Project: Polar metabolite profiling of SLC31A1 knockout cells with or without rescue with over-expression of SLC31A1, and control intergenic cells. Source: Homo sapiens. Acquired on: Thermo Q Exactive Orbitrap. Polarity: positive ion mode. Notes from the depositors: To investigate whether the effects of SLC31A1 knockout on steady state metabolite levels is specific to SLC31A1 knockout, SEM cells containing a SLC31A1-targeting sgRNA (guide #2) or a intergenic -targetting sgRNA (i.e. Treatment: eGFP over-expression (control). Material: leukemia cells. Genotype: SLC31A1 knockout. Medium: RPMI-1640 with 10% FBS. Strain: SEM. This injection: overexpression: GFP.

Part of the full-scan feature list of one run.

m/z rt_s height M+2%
116.076 445 6.0e6 34
117.067 445 5.0e6 -
158.092 445 4.6e6 -
75.076 445 4.3e6 -
121.081 445 3.9e6 -
116.067 446 1.2e7 -
116.066 446 1.2e7 -
241.154 446 3.8e6 -
116.063 448 3.2e6 -
74.096 451 3.9e6 -
113.035 456 8.1e6 -
122.081 457 2.9e7 -
165.055 457 1.4e7 -
182.081 461 6.7e7 1
192.108 461 5.4e7 -
170.092 461 1.7e7 -
136.076 461 1.6e7 -
174.085 461 1.0e7 -
145.099 461 9.9e6 -
123.044 461 6.1e6 -
104.071 461 5.7e6 -
191.105 461 3.2e6 -
147.044 461 2.8e6 -
128.071 462 9.2e6 34
189.087 465 5.6e7 1
171.076 465 8.6e6 9
153.066 465 2.8e6 -
219.097 470 8.2e6 -
162.112 472 1.1e8 1
206.102 472 1.6e7 -
144.982 472 6.3e6 47
170.129 472 2.9e6 -
146.117 475 3.9e7 -
175.108 481 1.5e7 -
106.086 484 1.1e7 -
116.071 486 8.2e7 -
122.084 486 5.5e6 -
112.087 486 4.9e6 -
118.086 489 1.8e7 -
173.092 494 6.0e6 -
83.060 494 4.4e6 -
88.076 494 4.2e6 -
166.053 497 3.8e7 6
172.067 499 3.0e7 -
88.076 499 4.3e6 -
149.027 499 3.9e6 12
106.086 500 7.2e7 1
74.096 500 1.1e7 -
107.090 500 3.3e6 -
204.086 504 1.4e7 -
225.048 504 7.7e6 -
203.066 505 1.3e8 1
185.056 505 4.1e7 1
167.045 505 1.7e7 -
137.034 505 9.6e6 -
187.071 505 8.2e6 -
344.091 505 5.6e6 3
155.045 505 5.1e6 -
247.058 507 2.2e7 2
203.102 507 3.0e6 -
269.039 508 6.1e6 -
118.086 510 2.5e7 -
205.082 510 3.2e6 -
323.012 512 3.9e6 8
143.045 513 3.8e7 -
247.140 513 1.1e7 -
196.073 513 8.6e6 -
178.071 513 6.5e6 -
125.034 513 5.3e6 -
244.081 513 4.6e6 -
166.061 513 4.1e6 -
298.094 513 3.4e6 -
208.081 513 3.4e6 21
212.095 515 7.2e7 4
132.102 515 2.7e7 -
104.071 515 1.1e7 -
219.097 515 6.2e6 -
114.091 515 6.2e6 -
204.044 515 5.4e6 -
116.071 516 1.7e8 -
118.086 516 4.6e7 -
171.113 516 1.6e7 -
112.087 516 1.4e7 -
122.084 516 1.1e7 -
189.087 516 9.6e6 -
73.076 516 6.9e6 -
162.112 516 6.4e6 -
111.092 516 5.4e6 -
159.076 516 4.9e6 -
143.081 516 4.7e6 -
158.117 516 4.2e6 -
182.081 516 4.2e6 -
234.077 516 4.2e6 -
137.082 516 4.0e6 -
170.092 516 3.7e6 -
140.082 516 3.5e6 -
184.073 516 3.4e6 -
141.066 516 3.2e6 -
70.065 516 3.1e6 -
151.098 516 3.1e6 -
136.062 516 3.1e6 -
154.097 516 3.0e6 -
204.123 516 2.9e6 -
111.055 516 2.8e6 -
239.139 518 5.2e6 -
192.087 518 3.4e6 -
148.060 518 3.0e6 -
147.040 519 3.6e6 -
258.045 519 3.5e6 -
202.035 519 2.9e6 -
110.071 526 2.9e6 -
713.067 527 8.8e6 73
711.070 527 6.9e6 -
274.092 527 4.7e6 -
104.107 527 4.5e6 -
338.050 527 4.5e6 -
717.061 527 4.0e6 -
709.073 527 3.7e6 -
86.060 527 3.5e6 -
499.057 527 3.5e6 -
446.054 527 3.4e6 -
340.047 527 3.4e6 -
444.057 527 3.3e6 -
501.054 527 2.8e6 -
102.055 529 1.3e7 -
74.060 529 7.7e6 -
310.113 529 6.2e6 -
292.103 529 2.9e6 -
448.050 531 3.0e6 -
120.065 532 9.4e7 -
125.076 532 2.2e7 -
90.055 532 9.7e6 -
74.060 532 8.4e6 -
233.077 532 5.3e6 -
132.060 532 3.9e6 -
156.077 534 1.6e8 -
165.088 534 1.2e8 -
110.071 534 2.7e7 -
118.079 534 2.2e7 -
114.055 534 1.1e7 -
284.106 534 1.0e7 -
361.087 534 1.0e7 -
146.165 534 8.3e6 -
440.061 534 8.0e6 -
118.086 534 7.6e6 -
164.085 534 5.8e6 -
283.110 534 3.2e6 31
107.065 534 3.1e6 -
124.999 534 3.1e6 -
258.110 535 1.4e9 1
132.066 535 6.2e8 1
132.076 535 3.6e8 -
104.107 535 1.1e8 -
362.083 535 4.1e7 3
86.060 535 2.4e7 -
280.092 535 6.9e6 -
114.066 535 4.9e6 -
184.073 535 4.9e6 -
259.108 535 4.9e6 -
133.074 535 3.8e6 -
251.124 535 3.5e6 -
113.107 535 3.3e6 -
262.103 535 3.1e6 -
164.091 535 2.9e6 -
441.163 537 2.5e7 3
336.088 537 1.4e7 4
258.124 537 8.3e6 -
258.099 537 7.5e6 -
132.071 537 3.6e6 -
258.092 537 3.5e6 -
432.143 537 3.2e6 -
132.061 537 2.9e6 -
335.082 540 3.3e6 -
90.055 542 3.9e7 -
105.110 542 1.5e7 -
129.066 543 2.1e7 -
94.062 543 5.5e6 -
333.086 545 7.5e7 1
355.068 545 6.8e6 3
323.095 548 3.3e6 -
101.071 551 3.8e6 -
170.058 553 5.9e7 -
146.092 553 2.0e7 -
348.070 554 1.6e7 2
265.112 554 1.2e7 -
173.056 556 3.7e6 -
130.055 556 3.2e6 -
169.058 558 3.9e6 -
147.082 558 3.8e6 -
110.027 558 3.6e6 -
147.081 558 2.8e6 -
147.076 559 5.3e8 1
130.050 559 4.4e8 1
148.080 559 3.0e7 -
131.053 559 2.4e7 -
84.044 559 2.1e7 -
101.071 559 7.2e6 -
148.073 559 4.3e6 -
664.117 561 2.4e7 6
171.076 561 1.6e7 -
105.110 561 4.1e6 -
147.071 561 2.8e6 -
130.045 562 3.2e6 -
126.022 564 5.5e7 5
123.055 566 1.0e7 -
146.165 567 1.1e7 -
361.183 567 6.9e6 -
87.055 567 5.0e6 -
133.061 569 6.5e7 1
104.071 569 2.3e7 -
116.034 569 3.5e6 -
473.120 569 2.8e6 -
90.055 570 1.3e7 -
155.043 572 3.0e6 -
74.096 573 6.7e6 -
190.071 573 3.8e6 -
87.044 575 7.3e6 -
86.060 575 7.1e6 -
104.071 577 4.1e7 -
118.086 577 1.5e7 -
106.050 578 4.9e6 -
132.102 580 2.3e7 -
298.097 581 2.1e7 4
399.144 583 8.3e7 4
131.118 583 2.5e7 -
114.091 583 1.5e7 -
104.107 583 7.2e6 -
250.093 583 3.1e6 -
106.050 585 1.4e7 -
76.039 585 5.2e6 -
247.140 585 3.6e6 -
161.128 585 3.4e6 -
216.063 586 9.7e6 -
395.161 589 3.9e6 -
184.087 589 3.8e6 -
184.073 591 3.3e9 1
148.060 591 4.2e8 -
130.050 591 1.1e8 -
84.044 591 2.0e7 -
339.108 591 1.9e7 -
102.055 591 1.8e7 -
427.106 591 1.3e7 -
125.000 591 1.3e7 -
185.070 591 1.1e7 -
98.984 591 4.4e6 -
222.029 591 4.4e6 -
171.076 591 4.1e6 -
389.121 591 3.8e6 -
367.139 593 4.0e8 2
184.065 593 2.1e7 -
184.080 593 1.6e7 -
550.205 593 1.0e7 -
156.042 593 8.7e6 -
184.141 593 5.5e6 -
154.074 593 4.6e6 -
86.096 593 3.0e6 -
148.065 593 2.8e6 -
184.005 594 5.2e6 -
184.060 594 4.2e6 -
148.066 594 2.9e6 -
184.082 596 1.9e7 -
184.066 596 1.8e7 -
184.062 596 9.6e6 -
150.064 596 3.7e6 -
184.089 596 3.2e6 -
262.050 597 7.4e7 3
206.055 597 1.9e7 -
184.139 597 5.4e6 -
688.135 601 7.0e6 -
176.103 601 3.6e6 -
159.076 601 3.0e6 -
136.060 602 1.0e7 -
74.096 604 6.4e6 -
505.069 605 1.8e8 7
508.073 605 1.1e7 10
527.052 605 4.7e6 9
173.021 607 6.8e6 -
306.075 607 3.5e6 -
428.037 608 2.4e7 3
104.070 608 3.0e6 -
132.102 610 1.8e7 -
250.092 612 3.9e6 -
489.115 613 4.5e6 4
83.060 613 3.7e6 -
166.071 618 9.2e7 1
245.113 618 8.7e6 -
608.089 618 5.2e6 5
296.064 618 4.8e6 -
120.065 618 3.1e6 -
156.077 618 2.9e6 -
114.066 618 2.9e6 -
365.105 621 9.6e6 2
204.087 621 4.8e6 4
146.165 621 3.1e6 -
254.087 631 3.1e6 -
231.097 632 7.5e6 -
118.086 636 6.3e6 -
188.176 639 8.3e6 -
142.026 639 4.4e6 -
263.124 642 5.1e6 -
130.050 647 3.4e7 -
147.076 647 1.2e7 -
258.110 647 6.6e6 -
505.069 647 4.8e6 -
116.071 647 3.3e6 -
132.065 647 3.1e6 -
104.071 653 4.3e6 -
171.113 655 4.7e6 -
184.048 655 4.0e6 -
212.095 660 3.7e7 5
617.948 660 4.7e6 -
706.083 660 4.7e6 -
706.226 660 4.0e6 -
706.370 660 3.7e6 -
705.940 660 3.3e6 -
618.199 660 3.1e6 -
617.823 660 2.9e6 -
618.074 661 3.8e6 -
508.003 663 7.0e7 3
529.972 663 2.2e7 15
570.999 664 1.2e7 15
405.009 672 5.3e6 -
422.036 672 3.3e6 -
74.096 674 1.0e7 -
247.094 674 3.8e6 -
180.050 675 3.4e6 -
291.130 677 1.2e7 -
136.062 679 3.1e7 -
136.062 683 2.8e7 -
203.150 683 6.6e6 -
199.032 685 1.8e7 1
177.050 685 1.7e7 1
134.045 685 1.3e7 -
327.080 687 1.2e7 2
305.098 687 1.1e7 2
362.119 687 4.7e6 2
828.424 687 4.4e6 -
350.156 687 4.3e6 -
709.935 688 9.2e6 -
710.078 688 7.8e6 -
828.090 688 6.1e6 -
710.221 688 5.6e6 -
709.792 688 5.5e6 -
827.923 688 4.5e6 -
710.364 688 3.6e6 -
242.642 690 1.2e7 -
157.170 690 7.2e6 -
277.103 691 4.5e6 -
184.073 695 6.2e7 -
148.060 695 2.9e7 -
130.050 695 1.7e7 -
147.076 695 1.3e7 -
258.110 695 4.2e6 -
262.051 695 4.0e6 -
132.065 695 2.8e6 -
147.076 711 5.1e6 -
613.159 717 5.5e6 10
502.002 725 4.3e6 4
484.976 727 6.0e6 3
189.160 735 4.0e6 -
483.992 743 3.6e6 3
74.096 754 7.5e6 -
328.075 756 1.9e7 2
306.093 756 1.6e7 2
116.071 756 7.2e6 -
133.097 756 6.8e6 -
344.049 756 3.7e6 7
263.087 756 3.4e6 -
161.128 759 7.4e6 -
74.096 759 7.2e6 -
146.165 764 6.5e6 -
161.128 765 1.2e7 -
144.102 765 4.4e6 -
74.096 777 8.3e6 -
523.998 783 5.9e6 4
130.050 783 4.1e6 -
246.181 806 4.3e6 -
218.186 814 3.8e6 -
147.113 817 1.0e7 -
130.086 817 5.6e6 -
155.127 819 1.4e7 -
137.103 819 6.4e6 -
344.059 824 2.4e7 2
322.077 824 2.1e7 2
367.135 824 7.7e6 3
360.033 824 4.0e6 6
130.097 840 3.8e6 -
74.096 842 9.0e6 -
176.116 846 4.6e6 -
113.107 846 3.4e6 -
175.119 848 3.5e8 -
158.092 848 2.9e6 -
130.097 850 5.1e6 -
185.127 851 6.7e7 -
184.124 851 3.3e6 -
127.098 859 3.6e6 -
74.096 861 7.7e6 -
118.086 887 6.0e6 -
74.096 893 6.3e6 -
74.096 910 7.2e6 -
